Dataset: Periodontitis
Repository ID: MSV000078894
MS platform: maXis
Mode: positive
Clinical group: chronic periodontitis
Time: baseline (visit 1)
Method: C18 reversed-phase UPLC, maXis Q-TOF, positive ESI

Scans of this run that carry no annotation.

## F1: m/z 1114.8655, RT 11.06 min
259.174 4
276.132 8
471.116 11
494.567 100
495.565 59
497.579 4
723.516 5
725.545 5
726.544 11
729.561 5

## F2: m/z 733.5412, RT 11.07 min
95.085 2
121.101 2
125.002 2
167.974 2
184.074 36
185.078 7
186.076 2
300.889 2
313.279 2
477.045 2
577.512 3
578.523 3
581.740 2
591.522 2
592.515 2
663.424 1
729.579 2
733.544 100

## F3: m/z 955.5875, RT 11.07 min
250.262 3
283.129 3
405.461 3
414.372 3
443.242 2
477.784 3
600.724 4
619.527 2
650.351 2
677.390 4
951.729 5
952.639 4
952.742 3
953.580 5
955.590 100

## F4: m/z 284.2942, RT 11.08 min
240.919 4
284.295 100

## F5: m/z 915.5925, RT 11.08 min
184.074 6
203.112 13
231.155 8
259.168 100
260.173 26
261.174 7
522.600 43
523.599 16
524.598 10
637.396 6
789.961 6
804.499 10
860.517 10
897.582 9
911.706 8
912.716 8
913.711 6
915.604 10

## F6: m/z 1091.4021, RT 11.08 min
172.113 31
268.032 7
286.032 12
471.105 100
471.223 5
472.114 10
473.105 61
474.095 11
475.100 16
476.092 7
955.588 8

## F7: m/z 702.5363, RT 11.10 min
109.099 8
125.001 5
135.114 7
184.073 100
185.078 7
233.799 5
279.264 6
339.286 17
348.280 8
364.261 20
365.279 6
462.291 7
560.499 12
561.517 10
562.526 7
699.521 8
700.508 5
702.534 15

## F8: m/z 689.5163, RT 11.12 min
95.090 1
131.106 1
167.979 2
184.074 6
247.244 2
264.268 2
282.281 3
285.254 1
306.281 4
532.506 1
533.513 1
549.487 4
550.503 3
551.530 2
603.729 1
625.466 1
687.420 2
689.516 100

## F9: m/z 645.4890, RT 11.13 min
172.112 3
266.258 7
299.259 10
300.268 4
350.250 6
471.110 4
507.439 5
507.492 8
508.443 3
628.927 4
641.947 3
643.455 4
645.491 100

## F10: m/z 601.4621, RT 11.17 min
383.866 2
558.760 2
592.603 2
599.482 1
599.530 1
601.465 100

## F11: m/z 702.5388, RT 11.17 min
124.999 9
184.075 100
185.076 11
264.275 7
266.283 8
313.280 8
339.290 22
340.294 9
364.260 7
365.273 8
558.494 6
560.498 10
561.517 6
562.508 7
563.516 6
699.512 9
700.521 5
702.540 15

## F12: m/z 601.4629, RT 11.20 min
229.055 2
334.291 1
410.076 1
420.821 1
422.822 1
502.298 1
517.420 1
598.901 1
599.385 1
601.465 100

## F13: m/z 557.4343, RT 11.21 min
252.646 5
555.312 4
557.440 100

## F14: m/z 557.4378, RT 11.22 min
240.921 3
262.140 2
262.894 2
308.902 2
416.886 2
554.885 2
557.438 100

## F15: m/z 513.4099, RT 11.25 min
153.012 7
285.244 7
450.818 6
471.109 7
473.111 8
513.413 100

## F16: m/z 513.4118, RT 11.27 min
174.112 2
468.823 3
471.092 3
473.130 3
475.464 2
495.443 2
513.413 100

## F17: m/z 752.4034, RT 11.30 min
146.989 22
147.994 7
184.073 22
386.296 8
441.240 10
447.179 7
551.505 14
569.520 8
693.346 11
694.360 8
709.377 100
710.385 73
711.239 8
711.378 80
712.379 18
712.459 8
713.382 15
749.560 9

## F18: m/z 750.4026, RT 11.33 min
184.072 6
453.023 6
493.059 8
509.102 10
527.101 6
693.374 12
695.335 8
709.380 100
709.547 7
710.378 29
711.261 18
711.372 46
712.252 9
712.374 20
713.252 7
713.360 8
715.258 7
746.064 6

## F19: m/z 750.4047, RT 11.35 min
121.096 6
183.966 6
184.078 11
509.094 6
655.325 7
693.353 7
696.535 7
708.484 6
709.378 100
710.382 64
711.268 8
711.379 53
712.269 7
712.376 41
713.238 12
713.281 7
713.390 7
748.611 7

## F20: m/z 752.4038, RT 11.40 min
146.982 9
184.073 9
293.202 8
457.533 8
469.280 11
485.254 8
551.502 24
568.492 9
573.496 13
693.350 10
709.381 100
710.377 69
711.380 86
712.384 40
713.364 8
749.521 9
749.563 10
750.526 12

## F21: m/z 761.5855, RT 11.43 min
98.983 5
184.073 100
185.077 19
240.246 6
325.216 7
429.049 6
468.297 7
505.362 4
574.493 6
577.531 7
695.490 5
696.756 8
698.486 7
757.549 6
758.608 6
759.542 5
759.607 5
761.590 23

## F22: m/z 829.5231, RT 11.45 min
146.981 33
149.136 9
184.075 10
206.018 16
264.280 9
283.019 11
290.041 10
291.036 10
335.218 9
405.137 13
413.259 8
441.297 10
493.387 7
496.349 7
652.594 9
655.494 14
827.607 30
829.528 100

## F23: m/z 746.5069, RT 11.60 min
120.965 9
124.998 8
184.072 41
189.157 7
265.237 6
528.203 8
605.552 8
653.321 11
693.350 7
703.457 8
709.381 100
710.387 21
711.380 19
742.535 6
743.551 10
744.559 8
744.605 13
746.517 26

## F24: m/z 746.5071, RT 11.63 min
93.070 7
120.960 5
164.014 5
184.074 31
335.071 5
464.236 5
522.781 4
604.732 7
693.351 8
709.380 100
710.389 33
711.377 8
737.503 8
742.546 5
743.540 9
743.583 6
744.595 12
746.506 38

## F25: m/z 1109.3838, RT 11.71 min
128.140 6
172.117 9
174.113 8
268.034 7
286.040 8
471.106 100
472.110 30
473.105 96
474.108 28
475.099 11
476.105 8

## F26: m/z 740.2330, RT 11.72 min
347.031 8
365.042 6
375.026 9
415.111 9
417.111 5
431.088 23
432.088 7
433.088 9
449.097 18
450.102 6
451.096 14
683.183 5
699.209 100
700.212 43
701.208 58
702.211 25
737.517 7
738.516 6

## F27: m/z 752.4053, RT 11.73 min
109.124 7
131.069 8
146.982 24
184.072 11
551.503 20
573.486 8
683.463 10
695.355 8
697.453 11
706.707 9
709.378 100
710.381 57
711.375 74
712.393 31
713.377 14
749.519 9
750.528 13
750.574 11

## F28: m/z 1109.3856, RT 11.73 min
172.120 14
190.093 7
203.199 6
286.031 7
287.007 6
437.206 6
471.103 100
472.112 19
473.105 47
474.110 5
475.090 15
475.262 6
476.115 5
782.563 5

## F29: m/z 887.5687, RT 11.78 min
146.984 7
230.127 8
431.936 10
455.323 9
494.573 17
573.490 8
576.403 12
676.414 6
756.570 6
783.692 9
819.491 6
883.548 8
883.646 9
883.707 6
884.614 6
885.597 12
885.700 9
887.563 100

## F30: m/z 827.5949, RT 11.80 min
195.095 11
335.217 44
413.292 11
515.368 17
516.378 15
523.460 9
543.332 10
545.342 22
637.475 9
653.459 11
655.484 20
656.491 13
657.499 13
698.484 10
756.553 20
824.527 9
825.585 59
827.602 100

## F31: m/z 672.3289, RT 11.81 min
327.087 56
328.088 32
414.111 20
419.199 18
460.111 32
539.298 87
541.307 26
642.411 18
669.437 21
670.473 34
670.614 36
672.336 100

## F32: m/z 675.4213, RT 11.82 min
184.075 3
271.238 3
313.277 3
327.083 5
328.070 4
460.120 4
537.487 21
538.503 3
539.299 5
541.355 6
542.282 4
672.320 6
672.497 3
673.336 6
673.415 3
673.449 3
673.509 6
675.421 100

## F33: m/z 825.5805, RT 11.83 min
146.980 12
333.206 17
335.220 23
336.229 9
413.267 13
414.271 8
515.367 13
516.381 12
523.473 8
543.329 10
544.323 13
545.332 14
551.496 9
573.525 9
653.475 18
655.490 10
823.562 10
825.588 100

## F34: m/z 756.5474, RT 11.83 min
124.999 8
146.981 29
164.992 6
184.074 100
185.079 15
319.230 7
349.165 6
419.253 9
441.239 7
551.500 11
552.510 7
574.480 8
679.930 6
711.390 17
712.378 14
713.382 8
754.597 8
756.547 67

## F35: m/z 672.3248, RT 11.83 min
184.077 45
328.109 49
389.162 34
390.281 34
461.141 34
539.308 100
540.299 68
541.364 54
640.428 46
670.452 68
670.497 67

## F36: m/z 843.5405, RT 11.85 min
234.935 1
297.202 1
365.097 1
381.294 1
405.145 2
603.304 2
643.373 2
681.496 1
709.526 1
737.514 1
776.544 1
777.525 1
829.919 1
839.597 1
841.377 1
841.574 4
841.619 3
843.545 100

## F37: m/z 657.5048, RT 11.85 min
257.220 5
319.221 9
339.283 3
375.243 3
386.302 3
471.115 3
521.450 2
596.801 2
654.455 6
655.477 3
655.599 3
657.508 100

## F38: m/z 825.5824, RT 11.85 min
135.122 5
146.981 8
273.867 4
333.205 7
335.222 7
413.269 12
515.374 8
523.471 4
543.336 12
545.349 6
573.474 4
653.478 5
654.468 8
655.502 9
756.535 6
757.546 5
811.529 4
825.587 100

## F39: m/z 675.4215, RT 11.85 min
184.077 9
268.295 8
282.276 7
313.260 6
328.078 6
537.483 20
538.495 10
539.273 7
541.332 6
586.507 6
672.327 13
672.582 6
673.340 10
673.498 14
675.422 100

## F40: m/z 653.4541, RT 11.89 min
280.181 10
319.223 32
616.776 8
650.360 10
650.452 11
650.491 14
651.349 10
651.512 16
653.455 100

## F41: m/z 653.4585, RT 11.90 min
283.162 7
318.122 7
319.224 14
338.973 8
339.290 10
375.241 13
501.311 5
516.279 7
650.461 18
650.499 11
651.424 7
651.568 5
653.459 100

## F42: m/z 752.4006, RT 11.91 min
112.010 7
146.981 16
387.273 8
441.247 10
471.112 7
573.484 9
599.521 8
609.525 7
611.456 9
615.486 8
693.381 11
709.374 100
710.386 38
711.377 64
712.381 22
713.384 8
749.591 12
750.548 15

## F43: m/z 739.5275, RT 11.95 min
123.115 8
184.075 29
185.038 11
185.991 11
299.258 6
301.089 8
313.272 15
476.333 6
483.292 26
484.290 12
497.309 54
498.307 19
601.499 6
699.217 6
735.566 8
736.554 6
737.537 11
739.532 100

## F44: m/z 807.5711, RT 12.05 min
146.981 11
184.074 13
282.279 10
317.208 14
318.198 7
513.344 13
527.328 11
528.334 11
625.518 7
635.447 6
739.526 21
740.512 10
741.534 10
803.525 9
803.620 8
804.607 7
805.637 8
807.570 100

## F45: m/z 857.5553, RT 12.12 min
184.074 12
195.221 8
485.328 8
573.330 6
723.569 11
724.573 5
792.603 9
855.580 8
855.627 7
855.729 9
857.563 100

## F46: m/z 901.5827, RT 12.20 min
226.954 8
325.194 4
362.921 6
401.290 4
495.582 3
560.483 4
585.497 5
697.486 5
765.422 3
765.556 5
776.816 5
833.649 3
897.736 6
898.655 3
898.742 4
899.580 7
899.627 4
901.581 100

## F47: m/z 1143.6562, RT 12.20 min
583.326 6
586.362 3
601.337 5
782.583 3
1056.573 5
1143.661 100

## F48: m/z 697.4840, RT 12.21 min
127.046 6
299.264 8
313.267 8
441.246 5
469.275 5
497.306 11
552.538 11
553.534 10
554.551 5
560.492 20
561.501 5
567.378 6
693.571 7
694.430 4
694.546 5
695.588 8
697.487 100

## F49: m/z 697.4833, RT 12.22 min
185.045 7
257.204 5
313.283 4
338.848 5
401.303 5
441.244 7
469.277 11
497.302 4
498.303 5
535.429 5
552.533 9
553.530 5
554.541 6
560.502 12
693.457 5
693.530 5
695.572 6
697.484 100

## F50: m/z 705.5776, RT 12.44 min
158.962 10
184.071 39
247.230 6
335.216 6
339.295 8
362.921 11
419.173 9
495.252 12
496.251 6
531.342 8
542.561 7
547.491 12
550.496 10
701.784 7
702.408 6
703.446 100
703.558 23
705.574 13

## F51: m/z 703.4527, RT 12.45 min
184.072 12
226.954 3
280.273 3
339.307 3
540.549 4
541.554 4
564.520 5
699.538 5
700.492 12
701.486 4
701.545 3
703.455 100

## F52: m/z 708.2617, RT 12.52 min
184.074 29
317.052 11
333.067 13
415.120 14
433.123 17
461.062 10
483.297 11
611.167 11
651.203 33
652.209 12
653.213 13
667.238 100
668.239 39
669.230 47
670.234 25
671.227 15
685.237 12
708.266 39

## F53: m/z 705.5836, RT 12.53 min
184.073 15
299.033 15
315.063 12
333.071 10
385.084 9
433.118 16
611.175 10
651.199 36
652.214 13
653.205 15
667.237 100
667.742 16
668.240 35
668.729 12
669.225 63
670.219 11
703.213 9
703.555 8

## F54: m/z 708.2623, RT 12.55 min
184.074 6
299.026 10
333.071 6
433.119 6
611.179 5
651.208 36
652.207 14
653.204 17
654.207 6
667.238 100
667.739 14
668.240 43
668.740 13
669.231 61
670.232 19
671.219 10
685.247 5
708.264 29

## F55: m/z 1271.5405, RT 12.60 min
333.061 5
416.156 5
599.498 6
651.208 5
667.084 5
667.233 45
667.723 7
668.231 23
668.748 9
669.226 49
670.227 14
671.216 5
685.234 5
686.256 8
782.576 6
783.560 8
833.582 5
1271.536 100

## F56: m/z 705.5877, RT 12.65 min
184.076 34
226.950 6
315.053 6
415.104 7
433.115 7
611.168 5
651.204 28
652.214 7
653.200 6
667.236 100
667.741 22
668.240 48
668.739 11
669.228 34
670.238 9
671.208 5
703.587 5
705.586 12

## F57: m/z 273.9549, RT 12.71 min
100.951 8
130.932 9
140.916 28
156.892 10
158.930 35
170.928 13
176.938 21
186.921 24
198.956 11
204.928 9
214.918 100
226.943 12
230.928 9
232.928 74
233.933 9
250.939 50
250.989 10
255.956 14

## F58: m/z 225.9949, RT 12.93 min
138.964 27
148.947 9
156.975 24
166.958 41
167.955 9
174.987 23
182.910 13
183.950 9
184.970 100
185.940 13
185.968 9
198.138 11
203.961 9
204.953 11
207.987 26
210.965 9
214.940 9
225.995 20

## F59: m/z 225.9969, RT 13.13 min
138.963 24
156.977 28
160.988 10
163.936 19
163.984 10
166.958 59
173.930 14
174.989 38
184.969 100
186.962 16
191.947 19
200.949 14
202.985 10
207.141 10
207.983 25
209.947 9
214.955 10
219.944 10

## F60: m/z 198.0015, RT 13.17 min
106.992 20
116.977 13
120.953 93
138.962 97
139.965 18
140.962 13
156.970 90
157.966 10
158.005 13
158.967 22
170.960 15
174.980 100
175.974 28
176.976 14
179.990 19
184.959 12
194.911 17
198.001 29

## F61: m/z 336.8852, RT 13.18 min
245.880 8
258.897 30
268.914 8
276.909 42
277.907 13
281.890 8
290.897 9
294.880 8
294.920 100
295.917 18
296.911 22
298.900 11
299.923 22
312.929 27
314.921 13
317.932 32
318.936 12
328.236 8
